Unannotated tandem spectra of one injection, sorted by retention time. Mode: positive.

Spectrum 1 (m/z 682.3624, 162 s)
337.022 3
393.084 4
469.115 3
525.177 14
581.240 38
637.302 34
682.359 100

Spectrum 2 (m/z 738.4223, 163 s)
102.128 5
525.177 5
581.238 23
637.302 30
682.359 100
738.420 18

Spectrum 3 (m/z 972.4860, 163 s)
581.239 13
637.302 100
638.306 13
654.328 26
655.330 4
682.360 15
738.420 7

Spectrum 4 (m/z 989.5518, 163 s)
353.265 4
581.240 10
637.302 65
638.305 12
654.328 12
659.283 100
682.362 3
972.478 2
989.558 40

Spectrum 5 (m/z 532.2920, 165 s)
119.085 100
120.088 45
133.064 20
134.067 8
149.022 6
263.125 7
354.268 5
376.319 6
392.372 11
398.204 8

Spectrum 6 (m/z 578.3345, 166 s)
119.085 26
120.088 14
133.065 5
263.125 7
264.130 6
398.202 8
532.273 100
533.276 42
569.224 52
578.335 21

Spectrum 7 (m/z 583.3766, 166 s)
219.173 25
264.131 6
392.366 6
398.200 7
412.177 6
532.272 100
533.278 56
569.223 34
578.336 39
583.381 13

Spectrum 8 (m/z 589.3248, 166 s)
59.062 65
219.172 12
398.200 3
399.204 3
532.272 31
533.275 23
569.225 16
578.336 10
583.376 6
589.320 100

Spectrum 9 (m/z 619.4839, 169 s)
88.113 8
339.250 8
353.265 2
419.180 3
553.254 100
562.487 2
597.444 8
619.487 73

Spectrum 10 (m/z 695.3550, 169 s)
59.063 14
339.250 4
553.252 22
597.446 2
619.377 11
619.487 39
695.354 100

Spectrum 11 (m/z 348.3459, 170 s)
57.044 4
57.075 49
89.062 5
123.116 12
239.237 42
313.268 100
313.294 5
331.285 58
348.348 10

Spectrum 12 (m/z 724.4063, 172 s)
88.113 8
263.126 3
397.199 3
411.178 3
531.271 50
538.383 12
659.283 100
724.407 29

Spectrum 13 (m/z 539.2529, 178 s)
104.108 31
107.053 6
124.998 47
131.084 14
159.080 63
187.160 8
383.326 100

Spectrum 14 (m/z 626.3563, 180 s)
339.248 13
539.257 4
553.254 35
584.312 5
589.322 34
597.302 9
597.444 4
619.379 18
619.486 100
626.356 9

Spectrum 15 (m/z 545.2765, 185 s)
119.084 4
133.065 7
229.001 4
263.126 11
307.118 4
391.281 4
397.198 10
411.177 7
435.171 8
531.271 100

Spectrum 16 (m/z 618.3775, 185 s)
88.112 16
263.125 7
391.281 5
397.201 9
411.180 5
435.166 14
531.271 100
545.418 5
569.227 28
618.375 29

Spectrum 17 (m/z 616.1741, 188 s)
311.294 91
367.281 20
430.387 100
557.159 7
616.172 50

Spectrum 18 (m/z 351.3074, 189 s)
253.250 5
313.318 2
327.288 13
328.083 3
329.197 1
329.240 34
345.148 3
345.212 2
345.295 2
351.306 100

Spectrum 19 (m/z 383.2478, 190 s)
253.251 16
271.263 6
327.287 100
329.242 6
341.235 23
345.298 48
351.307 33
359.244 14
362.326 7
383.253 8

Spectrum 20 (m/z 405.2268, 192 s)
327.075 30
327.102 15
327.278 17
327.291 92
341.238 98
341.266 15
359.243 47
383.275 100
401.321 17
401.353 22

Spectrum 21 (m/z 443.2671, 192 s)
327.080 14
327.285 59
341.234 100
359.244 60
383.246 30
383.282 43
401.312 14
405.231 26
423.233 30
443.268 36

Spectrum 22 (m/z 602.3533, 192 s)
219.173 9
327.220 10
327.287 24
341.234 52
359.245 40
383.282 22
401.292 18
443.259 8
443.339 9
602.348 100

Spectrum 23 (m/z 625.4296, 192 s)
219.177 7
323.225 9
327.289 16
341.234 36
359.245 24
383.284 16
401.293 12
443.332 9
602.351 100
625.432 16

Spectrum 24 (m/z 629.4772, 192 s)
166.020 9
327.291 13
341.234 26
359.244 27
383.280 24
401.293 17
443.344 24
602.354 100
602.485 9
625.429 26

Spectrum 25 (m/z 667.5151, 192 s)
327.221 13
341.236 31
359.247 19
383.283 19
443.335 13
602.351 100
607.490 25
625.429 32
638.420 16
667.520 46

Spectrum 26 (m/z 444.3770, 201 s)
59.063 62
311.293 100
327.288 12
328.079 6
341.237 6
342.238 10
360.255 9
400.259 6
400.378 73
444.376 39

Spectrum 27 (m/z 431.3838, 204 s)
149.022 100
167.032 21
191.069 13
209.080 15
236.161 13
250.176 25
279.158 20
391.283 71
408.306 16
431.386 32

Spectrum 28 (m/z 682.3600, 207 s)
341.237 1
353.186 3
359.248 1
383.279 1
383.329 12
525.214 1
581.275 5
637.337 32
665.338 1
682.363 100

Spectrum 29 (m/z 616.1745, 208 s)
125.002 2
184.072 34
379.370 10
534.378 8
534.392 2
552.228 7
552.398 100
552.472 4
616.172 34

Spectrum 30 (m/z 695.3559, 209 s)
59.063 4
353.185 3
552.398 4
581.271 5
616.172 3
637.314 100
654.336 17
659.284 14
659.312 14
695.357 18

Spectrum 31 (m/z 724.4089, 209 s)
88.113 3
552.401 5
581.276 4
616.167 4
637.314 100
654.333 12
654.362 4
659.292 21
677.284 3
695.362 42

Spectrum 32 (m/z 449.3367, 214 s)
59.063 26
149.023 100
167.034 11
191.071 5
209.080 5
279.158 8
391.283 26
449.334 7

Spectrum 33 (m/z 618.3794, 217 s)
133.063 12
263.125 11
307.117 8
381.298 62
397.199 18
464.364 11
531.269 100
559.504 8
576.326 56
618.380 23

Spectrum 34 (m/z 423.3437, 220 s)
267.267 3
293.175 6
293.280 6
310.308 34
332.291 40
341.304 27
342.099 11
359.232 8
359.312 10
423.343 100

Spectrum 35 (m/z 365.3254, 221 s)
123.119 4
153.069 2
240.140 9
341.084 6
341.100 20
341.223 7
341.267 2
341.302 40
341.323 5
365.321 100

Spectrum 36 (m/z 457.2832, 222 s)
267.266 9
341.239 14
341.303 100
359.246 9
359.315 57
365.322 18
376.342 9
383.299 22
383.324 64
415.303 8

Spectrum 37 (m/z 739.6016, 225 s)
298.309 100
381.296 100
413.265 2
739.601 10

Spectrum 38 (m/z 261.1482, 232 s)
140.001 100
141.011 45
158.012 59
159.019 59
176.025 50
177.045 37
195.022 39
195.056 39
196.019 66
201.062 80

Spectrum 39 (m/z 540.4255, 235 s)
149.022 40
150.025 35
151.029 23
167.030 8
341.096 14
358.306 100
381.296 49
381.381 9
393.291 18
540.431 23

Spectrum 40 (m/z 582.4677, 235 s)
149.023 16
150.024 12
341.096 9
358.308 100
381.296 51
381.384 21
393.287 23
540.410 7
540.427 18
582.462 17

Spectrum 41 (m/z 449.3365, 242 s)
59.062 62
149.022 35
167.035 8
279.158 5
301.139 4
312.325 15
391.281 36
413.263 100
436.339 44
449.334 13

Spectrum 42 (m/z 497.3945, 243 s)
312.325 14
315.303 15
333.313 29
351.325 32
391.283 39
413.265 100
436.341 42
439.340 73
449.331 30
456.369 24

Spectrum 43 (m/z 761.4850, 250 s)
179.106 5
184.073 5
219.173 100
256.263 7
326.341 68
632.328 2
688.390 2
743.537 5
744.454 7
761.480 77

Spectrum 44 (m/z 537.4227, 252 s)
59.063 72
59.088 3
299.059 3
395.405 3
519.493 3
537.419 100

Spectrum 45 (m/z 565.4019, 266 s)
133.101 7
137.096 6
145.100 4
163.074 18
283.204 6
295.209 3
343.162 3
360.322 100
361.250 7
565.399 60

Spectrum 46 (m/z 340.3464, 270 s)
303.303 8
321.314 15
338.341 100
340.347 13

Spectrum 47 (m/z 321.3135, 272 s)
55.057 7
55.063 21
57.074 7
222.797 42
222.901 57
227.178 100
249.827 30

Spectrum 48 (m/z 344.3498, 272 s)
304.306 8
321.316 3
322.317 17
339.344 100
344.349 34

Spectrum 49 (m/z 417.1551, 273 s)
147.114 4
304.306 10
322.319 21
327.073 4
339.344 100
344.351 65
383.327 17
383.398 32
396.403 5
417.157 21

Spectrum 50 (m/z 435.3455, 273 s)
304.309 12
322.319 17
339.344 100
344.349 55
383.331 16
383.399 31
396.397 12
417.156 26
418.166 13
435.343 20

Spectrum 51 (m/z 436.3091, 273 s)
149.023 51
153.055 12
339.345 100
344.349 57
383.330 15
383.398 21
391.284 25
394.299 15
417.158 18
436.314 22

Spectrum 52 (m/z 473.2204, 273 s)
149.024 18
339.343 56
344.350 39
383.397 21
391.283 28
417.155 100
436.310 24
436.343 30
457.322 24
473.216 36

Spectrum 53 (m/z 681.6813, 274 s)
184.073 63
339.343 5
344.350 100
391.284 2
417.157 12
436.317 2
436.340 4
473.220 5
673.525 96
681.681 26

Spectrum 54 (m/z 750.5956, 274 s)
184.073 8
344.350 78
413.265 100
417.156 4
473.218 2
673.523 46
681.679 18
750.597 12

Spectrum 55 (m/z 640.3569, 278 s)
454.125 2
455.128 2
510.186 8
511.190 13
566.250 3
567.252 13
622.312 3
623.316 100

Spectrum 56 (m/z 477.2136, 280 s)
223.052 9
271.204 11
279.113 17
303.304 8
305.031 8
321.314 13
335.175 35
338.340 100
361.095 19
417.157 54

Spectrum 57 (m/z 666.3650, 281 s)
433.153 2
453.120 2
509.183 8
565.246 6
621.308 86
643.289 27
666.365 100

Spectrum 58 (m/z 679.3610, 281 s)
59.063 10
433.153 1
453.120 1
509.181 5
565.244 3
621.308 34
666.365 25
679.360 100

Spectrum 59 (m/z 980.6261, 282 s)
360.322 8
621.306 3
643.289 100
666.362 2
679.361 29
980.621 36

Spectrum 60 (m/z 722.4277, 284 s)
102.129 15
509.182 2
565.246 2
621.307 31
659.262 27
722.426 100

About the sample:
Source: Homo sapiens
Study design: Human plasma lipidomics after dietary interventions: a saturated versus monounsaturated fat diet for 4 weeks, or overfeeding for 2 weeks. Runs are mostly individual plasma samples plus reference pooled samples.
Material: plasma
Dataset: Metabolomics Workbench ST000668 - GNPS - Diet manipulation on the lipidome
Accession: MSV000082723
